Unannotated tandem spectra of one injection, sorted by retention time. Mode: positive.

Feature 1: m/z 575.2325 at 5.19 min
-----
• 575.2302 1.000
• 543.1179 0.026
• 527.4152 0.022
• 484.8034 0.026
• 425.0804 0.029
• 413.1768 0.478
• 395.1675 0.725
• 351.1741 0.037
• 336.0770 0.033
• 336.0403 0.059
• 287.0549 0.186
• 259.0598 0.046
• 251.1252 0.025
• 203.0527 0.026
• 139.0380 0.029
• 95.0858 0.027
• 82.9150 0.024
• 81.0706 0.022
-----

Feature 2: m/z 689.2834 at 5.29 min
-----
• 639.2407 0.102
• 540.9507 0.034
• 537.6296 0.035
• 371.1592 0.053
• 355.1296 0.231
• 343.1285 1.000
• 339.1328 0.043
• 329.1499 0.048
• 323.1036 0.140
• 319.1286 0.309
• 317.1499 0.090
• 317.0638 0.038
• 315.1340 0.124
• 297.1230 0.213
• 291.1336 0.031
• 220.8850 0.030
• 204.0655 0.463
• 108.0802 0.036
-----

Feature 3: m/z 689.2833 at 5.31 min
-----
• 671.2772 0.061
• 657.2505 0.115
• 639.2468 0.164
• 522.2211 0.078
• 382.0865 0.056
• 371.1622 0.084
• 355.1283 0.226
• 343.1286 1.000
• 336.0862 0.088
• 336.0509 0.108
• 336.0166 0.092
• 329.1516 0.085
• 323.1029 0.211
• 319.1289 0.282
• 317.1485 0.143
• 315.1346 0.170
• 297.1241 0.223
• 204.0658 0.474
• 183.9911 0.052
• 180.1020 0.054
• 138.0905 0.051
• 108.0805 0.052
• 82.9216 0.069
-----

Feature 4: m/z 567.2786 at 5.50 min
-----
• 567.2770 1.000
• 488.2354 0.042
• 347.0951 0.110
• 336.0916 0.060
• 336.0566 0.077
• 336.0209 0.051
• 329.0844 0.111
• 327.0690 0.136
• 244.2042 0.030
• 221.0227 0.032
• 170.8456 0.033
• 56.0794 0.030
• 53.9865 0.031
• 53.0660 0.025
-----

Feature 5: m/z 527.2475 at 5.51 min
-----
• 527.2421 1.000
• 509.2354 0.199
• 483.2553 0.269
• 465.2472 0.096
• 423.2330 0.023
• 347.2184 0.038
• 336.0844 0.034
• 336.0494 0.042
• 273.1830 0.063
• 262.8674 0.018
• 157.1011 0.017
• 82.9162 0.017
• 65.0760 0.015
• 58.0161 0.015
-----

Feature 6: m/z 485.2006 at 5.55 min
-----
• 485.1994 1.000
• 441.2080 0.051
• 425.0000 0.043
• 339.8464 0.039
• 336.0663 0.101
• 336.0295 0.057
• 317.0842 0.489
• 85.0292 0.042
• 82.9250 0.043
-----

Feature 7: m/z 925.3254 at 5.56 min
-----
• 617.2122 0.034
• 397.1269 0.109
• 275.1389 1.000
• 257.1286 0.139
• 229.1333 0.076
• 213.1388 0.100
-----

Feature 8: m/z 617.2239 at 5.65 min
-----
• 351.1588 0.261
• 289.0517 0.054
• 247.0962 1.000
-----

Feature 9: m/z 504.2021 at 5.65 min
-----
• 504.1989 0.214
• 418.1641 0.135
• 400.1387 0.412
• 336.1153 0.043
• 332.1129 0.041
• 314.1019 1.000
• 203.1801 0.097
• 147.1169 0.031
-----

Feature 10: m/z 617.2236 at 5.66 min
-----
• 573.3625 0.051
• 351.1591 0.294
• 289.0521 0.089
• 247.0962 1.000
-----

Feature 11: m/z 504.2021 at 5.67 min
-----
• 504.1956 0.197
• 418.1637 0.141
• 400.1378 0.442
• 314.1017 1.000
• 203.1799 0.179
• 177.0556 0.048
• 147.1170 0.050
• 127.0390 0.031
• 108.9150 0.035
-----

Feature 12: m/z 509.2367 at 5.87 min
-----
• 509.2334 1.000
• 491.2200 0.061
• 465.2428 0.118
• 465.1786 0.033
• 447.2354 0.033
• 335.0943 0.250
• 289.0519 0.189
• 144.0254 0.036
• 109.1013 0.028
-----

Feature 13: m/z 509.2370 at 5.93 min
-----
• 509.2340 1.000
• 491.2261 0.181
• 465.2445 0.173
• 447.2323 0.033
• 423.2357 0.035
• 336.1928 0.039
• 336.1548 0.057
• 302.9017 0.028
• 289.0531 0.303
• 287.0375 0.178
• 261.1822 0.025
• 245.0624 0.039
• 243.0473 0.032
• 227.1265 0.030
• 224.9487 0.025
• 149.0670 0.025
• 82.9320 0.030
• 77.9126 0.022
-----

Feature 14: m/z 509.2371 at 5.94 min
-----
• 509.2336 1.000
• 491.2211 0.117
• 465.2465 0.161
• 423.2339 0.035
• 338.9337 0.024
• 336.1898 0.037
• 336.1515 0.081
• 289.0525 0.262
• 287.0367 0.090
• 271.0399 0.036
• 245.0623 0.034
• 221.2539 0.026
• 118.0448 0.023
• 84.0395 0.021
• 82.9141 0.022
• 53.0150 0.021
-----

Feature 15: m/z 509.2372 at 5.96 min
-----
• 509.2339 1.000
• 491.2245 0.097
• 465.2447 0.143
• 423.2375 0.024
• 376.2657 0.021
• 371.8320 0.023
• 336.2273 0.029
• 336.1628 0.068
• 336.1250 0.040
• 311.1534 0.021
• 289.0526 0.210
• 287.0363 0.056
• 245.0621 0.027
• 199.1474 0.019
• 82.9230 0.020
-----

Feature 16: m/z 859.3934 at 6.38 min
-----
• 859.3914 1.000
• 720.5399 0.071
• 631.2562 0.338
• 623.3262 0.081
• 285.7013 0.074
• 283.0189 0.116
• 197.8372 0.056
-----

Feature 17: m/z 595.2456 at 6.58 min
-----
• 433.2329 0.180
• 415.2222 1.000
• 353.2651 0.097
• 325.8007 0.077
• 313.2739 0.577
• 301.0709 0.205
• 300.9922 0.097
• 287.0541 0.131
• 283.0190 0.888
• 265.0081 0.327
• 203.0521 0.156
• 200.1239 0.092
• 176.9922 0.130
• 137.0589 0.087
• 105.8664 0.074
• 89.1065 0.064
-----

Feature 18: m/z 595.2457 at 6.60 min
-----
• 433.2305 0.132
• 415.2216 1.000
• 353.2669 0.138
• 313.2730 0.665
• 312.2223 0.073
• 301.0686 0.084
• 287.0549 0.162
• 283.0183 0.857
• 282.9813 0.125
• 265.0076 0.414
• 264.9723 0.067
• 230.2248 0.069
• 203.0532 0.204
• 51.9863 0.063
-----

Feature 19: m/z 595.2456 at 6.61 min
-----
• 544.1230 0.070
• 433.2327 0.133
• 415.2215 1.000
• 357.0574 0.099
• 353.2652 0.080
• 344.8923 0.057
• 333.2464 0.059
• 324.3225 0.063
• 313.2739 0.556
• 302.0036 0.060
• 301.0720 0.105
• 300.0609 0.071
• 287.0536 0.187
• 283.0189 0.832
• 282.9866 0.093
• 265.0082 0.389
• 264.9686 0.074
• 259.2064 0.114
• 247.2027 0.056
• 245.1381 0.066
• 203.0525 0.088
• 198.0305 0.057
• 176.9923 0.102
• 141.8699 0.059
-----

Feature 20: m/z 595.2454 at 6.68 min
-----
• 577.2714 0.111
• 555.2161 0.059
• 538.9396 0.062
• 433.2346 0.166
• 415.2221 1.000
• 357.0552 0.096
• 353.2661 0.080
• 335.2589 0.167
• 313.2736 0.716
• 303.1429 0.059
• 301.0703 0.094
• 287.0548 0.082
• 283.0189 0.887
• 265.0094 0.386
• 203.0524 0.169
• 197.0573 0.053
• 176.9911 0.131
• 101.0998 0.053
• 64.9383 0.050
• 62.9956 0.044
• 54.0594 0.044
-----

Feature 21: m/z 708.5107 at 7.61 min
-----
• 663.4532 0.616
• 607.3906 0.879
• 551.3287 1.000
• 495.2659 0.889
• 439.2041 0.096
• 184.0732 0.085
-----

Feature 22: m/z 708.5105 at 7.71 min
-----
• 663.4532 0.574
• 607.3907 0.941
• 551.3282 1.000
• 495.2657 0.945
• 439.2042 0.116
-----

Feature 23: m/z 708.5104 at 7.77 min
-----
• 663.4527 0.586
• 607.3908 0.902
• 551.3282 1.000
• 495.2657 0.920
• 439.2030 0.118
-----

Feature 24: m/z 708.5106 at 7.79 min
-----
• 663.4532 0.587
• 607.3907 0.893
• 551.3282 1.000
• 495.2660 0.887
• 439.2031 0.121
-----

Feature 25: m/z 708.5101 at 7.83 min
-----
• 708.5007 0.088
• 663.4532 0.629
• 607.3907 0.929
• 551.3284 1.000
• 495.2658 0.944
• 439.2034 0.132
-----

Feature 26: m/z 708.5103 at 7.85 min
-----
• 708.5014 0.032
• 663.4536 0.585
• 607.3909 0.958
• 551.3284 1.000
• 495.2659 0.897
• 439.2029 0.111
-----

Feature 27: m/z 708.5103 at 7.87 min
-----
• 663.4532 0.621
• 607.3910 0.879
• 551.3286 1.000
• 495.2658 0.894
• 439.2031 0.146
-----

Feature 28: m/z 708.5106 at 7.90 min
-----
• 708.5042 0.137
• 663.4530 0.602
• 607.3906 0.843
• 551.3283 1.000
• 495.2655 0.925
• 439.2032 0.125
-----

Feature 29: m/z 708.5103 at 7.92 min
-----
• 708.5058 0.272
• 663.4529 0.634
• 607.3907 0.896
• 551.3282 1.000
• 495.2656 0.951
• 439.2028 0.125
-----

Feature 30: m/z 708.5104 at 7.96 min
-----
• 708.5120 0.046
• 663.4532 0.619
• 607.3908 0.958
• 551.3281 1.000
• 495.2656 0.976
• 439.2030 0.132
-----

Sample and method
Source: Tephrosia virginiana
Instrument: Orbitrap Fusion
Setting: botanical garden, adult live plants
Study: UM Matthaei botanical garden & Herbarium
